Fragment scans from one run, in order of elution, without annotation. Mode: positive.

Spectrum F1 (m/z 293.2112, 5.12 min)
+++ (over 25%)	69.070 133.101 81.070 275.200 93.070 105.070 67.055 95.086 147.117 107.086 119.086 293.210 55.055 115.099 79.055 121.101 57.071 109.101 91.055 83.050 145.101 131.086

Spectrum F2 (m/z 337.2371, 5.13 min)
+++ (over 25%)	93.070 107.086 95.086 81.070 135.044 79.055 67.055 289.086 121.101 135.117 105.070 55.055 261.091 69.070 83.086 133.101 109.102 119.086
++ (5 to 25%)	267.064 337.238 147.117 91.054

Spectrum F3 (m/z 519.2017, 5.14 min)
+++ (over 25%)	177.054 145.028
++ (5 to 25%)	137.060 337.106 297.111 295.096 309.113
+ (up to 5%)	351.122 178.057 161.059 277.087 263.070 209.081 293.117 265.084 353.138 323.127 149.060

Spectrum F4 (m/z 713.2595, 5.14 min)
+++ (over 25%)	177.054 145.028
++ (5 to 25%)	311.092 297.112 151.039
+ (up to 5%)	178.058 283.096 297.148 117.033 293.115 161.060 163.075 325.142 175.075 149.059 205.049

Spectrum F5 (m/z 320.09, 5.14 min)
+++ (over 25%)	305.068 320.091
++ (5 to 25%)	60.045 306.072
+ (up to 5%)	67.055 95.086 107.086 81.070

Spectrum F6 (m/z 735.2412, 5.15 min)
+++ (over 25%)	177.055 137.059 184.050
++ (5 to 25%)	735.237 541.180 646.199 145.029 645.469 297.112 60.889 112.992 60.069

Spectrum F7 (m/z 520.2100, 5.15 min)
+++ (over 25%)	177.055 145.028
++ (5 to 25%)	178.058 337.107 137.060 297.111
+ (up to 5%)	295.096 338.111 146.031 161.060 309.111 263.070 277.085 209.080 184.073 351.122 293.115 310.116 353.139 65.881

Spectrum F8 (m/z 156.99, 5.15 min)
+++ (over 25%)	115.964 74.938
++ (5 to 25%)	125.003 133.975 106.992 92.948 97.008
+ (up to 5%)	78.998 110.072 116.973 126.956 113.964

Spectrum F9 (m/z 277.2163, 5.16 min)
+++ (over 25%)	93.070 135.117 121.101 107.086 81.070 79.055 95.086 67.055 149.132 277.216 69.070
++ (5 to 25%)	105.070 109.101 119.086 133.101 147.117 83.086 55.055 131.085 91.055 161.132 163.148

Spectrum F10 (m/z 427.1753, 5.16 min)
+++ (over 25%)	363.159 391.154 409.164 365.174 381.169 177.091 309.112
++ (5 to 25%)	205.086 364.162 373.143 345.148 307.096 188.083 392.155 410.168 187.075 335.092 349.107 281.117 347.165 227.070 160.088

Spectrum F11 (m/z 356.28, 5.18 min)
+++ (over 25%)	139.112 121.101 81.070 95.086 67.055 69.070 93.070 203.128 308.257 88.040 97.101 114.055 107.086
++ (5 to 25%)	140.115 83.086 79.055 55.055 128.071 109.102 111.117 97.065 140.070

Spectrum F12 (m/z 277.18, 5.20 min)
+++ (over 25%)	137.060 121.101 93.070 135.117 107.086 81.070 79.055 149.132 95.086 67.055
++ (5 to 25%)	69.071 133.101 109.101 105.070 119.086 147.117 83.086 55.055 91.055 111.044 161.132 109.065

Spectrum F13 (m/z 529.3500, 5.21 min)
+++ (over 25%)	529.351 511.104
++ (5 to 25%)	483.111 497.324 465.098 413.269 493.093 512.106 329.210 484.107
+ (up to 5%)	437.100 511.343 249.148 261.146 347.219 86.878 63.987

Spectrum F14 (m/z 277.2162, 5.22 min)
+++ (over 25%)	93.070 135.117 121.101 107.086 137.060 81.070 79.055 149.132 95.086 67.055 277.216
++ (5 to 25%)	69.070 109.101 133.101 83.086 105.070 55.055 119.086 147.117 91.055 161.132 131.085

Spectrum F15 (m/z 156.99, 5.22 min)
+++ (over 25%)	115.964 74.938
++ (5 to 25%)	125.003 133.975 106.992 92.948 97.008
+ (up to 5%)	78.997 110.071 116.973

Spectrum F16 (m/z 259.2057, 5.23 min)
+++ (over 25%)	159.117 173.132 133.101 185.132 117.070 131.085 171.117
++ (5 to 25%)	199.148 105.070 129.070 143.086 145.101 157.101 241.195 259.206 95.086 119.086 147.117 69.070 83.086 160.120 55.055

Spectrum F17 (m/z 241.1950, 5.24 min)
+++ (over 25%)	159.117 173.132 241.195 117.070 199.148
++ (5 to 25%)	185.132 131.086 171.117 133.101 83.086 157.101 187.148 95.086 143.086 208.883 129.070 145.101 160.120 69.071 147.117
+ (up to 5%)	174.135 55.055

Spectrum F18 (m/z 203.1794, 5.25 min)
+++ (over 25%)	203.179 95.086 147.117 119.086 109.101 105.070 107.086 133.101
++ (5 to 25%)	161.132 175.148 81.070 121.101 93.070 63.976 123.117 69.070 67.055 84.960 91.054
+ (up to 5%)	135.117 148.120 96.089

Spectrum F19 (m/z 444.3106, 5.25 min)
+++ (over 25%)	71.086 105.070 227.143 119.049 99.081 131.085 209.132 143.085 107.086 81.070 253.122 237.127 135.080
++ (5 to 25%)	145.101 133.101 79.055 93.070 183.117 67.055 57.070 181.101 157.101

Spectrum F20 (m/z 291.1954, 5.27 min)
+++ (over 25%)	57.034 67.055 81.070 131.086 95.050 91.055 105.070 117.070 145.101 109.065 93.070 107.086 79.055 55.055 85.065 95.086 133.101 119.086 135.080 69.070 163.112 121.101

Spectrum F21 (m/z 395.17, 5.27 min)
+++ (over 25%)	98.097 311.117
++ (5 to 25%)	182.154
+ (up to 5%)	207.099 96.081

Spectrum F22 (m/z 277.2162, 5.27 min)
+++ (over 25%)	93.070 121.101 135.117 107.086 79.055 81.070 95.086 149.132
++ (5 to 25%)	67.055 69.070 109.101 119.086 55.055 277.215 91.055 105.070 133.101 83.086 147.117 97.101 161.133
+ (up to 5%)	145.101

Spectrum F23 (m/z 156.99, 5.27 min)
+++ (over 25%)	115.964 74.938
++ (5 to 25%)	133.975 125.002 106.992 92.948 97.008
+ (up to 5%)	78.997 116.973 110.071 113.964

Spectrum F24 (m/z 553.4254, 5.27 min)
+++ (over 25%)	95.086 81.070 145.101 119.085 67.055 171.117 159.117 131.086 133.101 93.070 185.132 157.101 109.101 553.428 107.086 121.101 69.070 55.055 143.085 199.149 105.070 147.117

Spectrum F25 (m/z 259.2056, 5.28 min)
+++ (over 25%)	159.117 173.132 133.101 131.086 185.132 117.070 171.117 105.070
++ (5 to 25%)	199.148 145.101 143.085 147.117 259.206 119.086 157.101 129.070 241.195 161.132 95.086 69.070 91.055 93.070

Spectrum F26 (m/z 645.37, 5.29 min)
+++ (over 25%)	189.006 333.136 199.026 174.990 332.139 185.011 203.021 215.021 331.134
++ (5 to 25%)	211.027 170.995 263.057 277.073 201.006 225.042 209.011 213.043 330.123 329.120 183.032 251.057 191.037

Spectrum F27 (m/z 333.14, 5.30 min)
+++ (over 25%)	315.163 189.005 174.990 185.011
++ (5 to 25%)	169.016 199.026 203.021 131.000 177.021 140.984 155.000 191.036 157.016 167.000 201.005 143.000 215.021 181.016 170.995 209.011 183.031 195.031

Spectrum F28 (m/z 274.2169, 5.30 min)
+++ (over 25%)	128.107 274.216 133.101 57.071 91.055
++ (5 to 25%)	167.130 105.070 119.086 72.045 131.085 166.123 67.055 81.070 95.086 173.132 107.086 145.101 147.117 159.117 93.070 79.055 68.063

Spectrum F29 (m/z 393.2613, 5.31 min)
+++ (over 25%)	115.037 98.097 311.117 393.262
++ (5 to 25%)	182.154
+ (up to 5%)	319.212 116.040 81.070 159.117 95.086 301.213

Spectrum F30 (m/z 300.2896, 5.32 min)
+++ (over 25%)	300.289 104.071 58.066
++ (5 to 25%)	57.071 71.086 85.102
+ (up to 5%)	69.070 81.070 107.086 83.086 121.101 93.070 109.065 109.101 67.055 282.279 95.086 149.096 119.086 159.117 95.049 97.101

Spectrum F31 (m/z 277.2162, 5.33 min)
+++ (over 25%)	93.070 135.117 121.101 107.086 79.055 81.070 149.132 95.086 67.055
++ (5 to 25%)	69.070 109.101 133.101 55.055 277.216 83.086 105.070 119.086 91.055 161.132 147.117 163.148 97.102

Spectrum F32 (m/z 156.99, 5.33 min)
+++ (over 25%)	115.964 74.938
++ (5 to 25%)	133.975 125.003 106.992 92.948 97.008
+ (up to 5%)	110.072 78.998

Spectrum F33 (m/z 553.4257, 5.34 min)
+++ (over 25%)	95.086 81.070 145.101 109.101 67.055 133.101 171.117 69.070 159.117 119.086 553.430 93.070 107.086 185.133 157.101 121.101 173.132 147.117 199.148 183.117 105.070 131.085

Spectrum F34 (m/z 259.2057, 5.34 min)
+++ (over 25%)	159.117 173.132 133.101 145.101 185.132 119.086 131.085 259.205 117.070 105.070 147.117 171.117 143.085
++ (5 to 25%)	199.148 157.101 241.195 161.132 129.070 95.086 91.054 93.070 67.055

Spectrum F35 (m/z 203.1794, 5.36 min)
+++ (over 25%)	203.180 95.086 147.117 109.101 107.086
++ (5 to 25%)	119.086 133.101 105.070 121.101 81.070 161.132 93.070 175.148 123.117 91.055 67.055
+ (up to 5%)	69.071 79.055 135.117 83.086 148.120 96.089

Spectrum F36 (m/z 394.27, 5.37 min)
+++ (over 25%)	98.097 115.037 311.117
++ (5 to 25%)	182.154 394.265 334.069 116.040
+ (up to 5%)	113.021 319.210 81.070 85.065 279.158

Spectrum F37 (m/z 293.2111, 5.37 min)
+++ (over 25%)	293.211 151.112
++ (5 to 25%)	95.050 95.086 81.070 67.055 163.111 93.070 71.086 107.086
+ (up to 5%)	177.127 79.055 119.086 57.071 159.116 91.055 55.055 105.070 149.096 69.070 83.086 99.081

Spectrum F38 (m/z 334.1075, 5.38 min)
+++ (over 25%)	334.107 319.084 318.076 290.081
++ (5 to 25%)	304.061 320.087
+ (up to 5%)	302.081 291.084 273.079

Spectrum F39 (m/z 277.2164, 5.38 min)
+++ (over 25%)	93.070 107.086 135.117 121.101 79.055 81.070 149.132 95.086 67.055
++ (5 to 25%)	133.101 109.102 69.070 55.055 91.055 119.086 83.086 105.070 277.216 147.116 163.148 97.102 145.101

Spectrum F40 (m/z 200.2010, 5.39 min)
+++ (over 25%)	200.201
++ (5 to 25%)	88.076 102.092 57.071 145.101 74.061
+ (up to 5%)	116.107 71.086 69.071 128.951 83.086 130.123 100.076 74.097 159.117 55.055 81.070 85.102 95.086 155.975 97.101 93.070

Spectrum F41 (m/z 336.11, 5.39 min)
+++ (over 25%)	320.086 319.080 291.084 336.113
++ (5 to 25%)	321.090 292.087 305.064 290.080 303.084
+ (up to 5%)	318.076 306.069

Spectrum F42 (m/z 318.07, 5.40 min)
+++ (over 25%)	290.082 316.061
++ (5 to 25%)	302.082 304.061 273.079 60.045 276.065
+ (up to 5%)	305.070

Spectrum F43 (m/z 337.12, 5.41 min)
+++ (over 25%)	321.090 320.083 292.088 337.117
++ (5 to 25%)	322.093 306.067 291.085 293.091 319.081 304.088
+ (up to 5%)	290.082 307.072

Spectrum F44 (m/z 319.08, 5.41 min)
+++ (over 25%)	290.082 319.081
++ (5 to 25%)	316.061 305.069 302.082 291.085 304.061 276.066 317.065 273.079
+ (up to 5%)	289.074 60.045

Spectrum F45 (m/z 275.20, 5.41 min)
+++ (over 25%)	133.102 275.201 105.070 147.117 119.086 91.055 81.071 145.102 67.055 131.086 95.086 107.086 93.070
++ (5 to 25%)	79.055 159.117 57.071 121.101 161.133 55.055 69.071 257.192 149.096

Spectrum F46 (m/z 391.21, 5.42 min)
+++ (over 25%)	289.142 149.024
++ (5 to 25%)	137.060 290.145 307.153
+ (up to 5%)	249.149 71.086 57.071 203.143 107.086 111.045

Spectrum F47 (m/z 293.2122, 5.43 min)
+++ (over 25%)	81.071 107.087 93.071 293.212 67.055 79.055 119.087 95.087 121.102 55.055 133.102 275.202 105.071 147.118 95.050 69.071 109.103 83.087 149.097 219.176 97.102 125.097

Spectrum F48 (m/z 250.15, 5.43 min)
+++ (over 25%)	137.061
++ (5 to 25%)	107.087 81.071 138.064 79.055 109.066 111.045
+ (up to 5%)	125.061 151.076 135.081 185.134 95.087 119.086 67.055 161.097 55.055 93.071 55.019 91.055 143.087 108.090 105.071

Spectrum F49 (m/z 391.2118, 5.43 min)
+++ (over 25%)	289.143 290.146
++ (5 to 25%)	137.061 149.024 307.154
+ (up to 5%)	249.150 107.086 111.045 203.144 185.134 65.025

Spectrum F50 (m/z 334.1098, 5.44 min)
+++ (over 25%)	334.110 319.086 318.079 290.083
++ (5 to 25%)	320.089 304.063
+ (up to 5%)	302.084 291.087

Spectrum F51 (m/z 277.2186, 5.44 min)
+++ (over 25%)	93.071 135.118 121.102 107.087 79.055 81.071 67.055 95.087 149.134
++ (5 to 25%)	69.071 133.102 109.102 119.087 277.218 91.055 105.071 55.055 147.118 83.087 161.134 163.149 57.071

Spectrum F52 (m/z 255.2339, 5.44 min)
+++ (over 25%)	83.087 69.071 57.071 97.102 81.071 71.087 95.087 55.055 135.118 121.102 107.087 149.134 97.066 109.102 67.055 85.102 93.071
++ (5 to 25%)	111.118 123.118 163.150 139.113 111.082

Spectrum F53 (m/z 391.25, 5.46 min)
+++ (over 25%)	289.141
++ (5 to 25%)	137.060 149.023 307.152 290.144 249.148
+ (up to 5%)	251.124

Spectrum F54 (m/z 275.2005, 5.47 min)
+++ (over 25%)	133.101 275.200 105.070 119.086 147.117 219.174 91.055 81.070 145.101 107.086 57.034 93.070 131.086 95.086
++ (5 to 25%)	161.132 159.117 67.055 79.055 69.070 121.101 55.055 117.070

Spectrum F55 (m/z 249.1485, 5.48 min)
+++ (over 25%)	137.060
++ (5 to 25%)	107.086 81.070 111.044 109.065 79.055
+ (up to 5%)	151.075 135.080 185.133 95.086 125.060 138.063 119.086 67.055 93.070 143.086 105.070 203.143 161.096 55.055 109.102 133.101

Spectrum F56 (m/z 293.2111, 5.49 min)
+++ (over 25%)	219.174 81.070 95.086 93.070 107.086 67.055
++ (5 to 25%)	105.070 64.051 57.034 91.055 119.086 133.101 95.050 109.101 131.086 79.055 151.112 293.212 55.055 121.101 145.101 159.117

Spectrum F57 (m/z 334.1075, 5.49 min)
+++ (over 25%)	334.107 319.084 318.076 290.081
++ (5 to 25%)	304.060 320.087
+ (up to 5%)	302.081 291.085 273.078 289.073

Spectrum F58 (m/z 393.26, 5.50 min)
+++ (over 25%)	115.037
++ (5 to 25%)	149.023 290.145 113.021 150.027 319.211 94.066 301.214
+ (up to 5%)	133.101 289.141 109.101 195.100 57.070 349.124 95.086 121.101 119.085 193.120 279.156 105.070

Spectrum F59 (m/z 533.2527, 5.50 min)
+++ (over 25%)	159.042 463.173 464.181 244.108
++ (5 to 25%)	435.179 449.158 259.095 379.115 174.029 341.135 465.189
+ (up to 5%)	416.489 152.899 229.083 149.192

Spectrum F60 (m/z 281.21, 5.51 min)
+++ (over 25%)	81.070 67.055 95.086 71.086 96.089 109.101 82.074 99.081 69.070 83.086
++ (5 to 25%)	97.101 68.058 93.070 110.105 55.055 57.071 121.101 123.117 107.085 135.116 147.117 79.055

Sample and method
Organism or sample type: Euphorbiaceae
Mass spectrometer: Q-Exactive Plus
Preparation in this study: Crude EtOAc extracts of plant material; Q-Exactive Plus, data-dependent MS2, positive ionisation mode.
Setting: New Caledonia
Material: plant crude extract
Method: Q-Exactive Plus, ddMS2, positive mode
Extract: ethyl acetate
Title: New Caledonian Euphorbiaceae part1
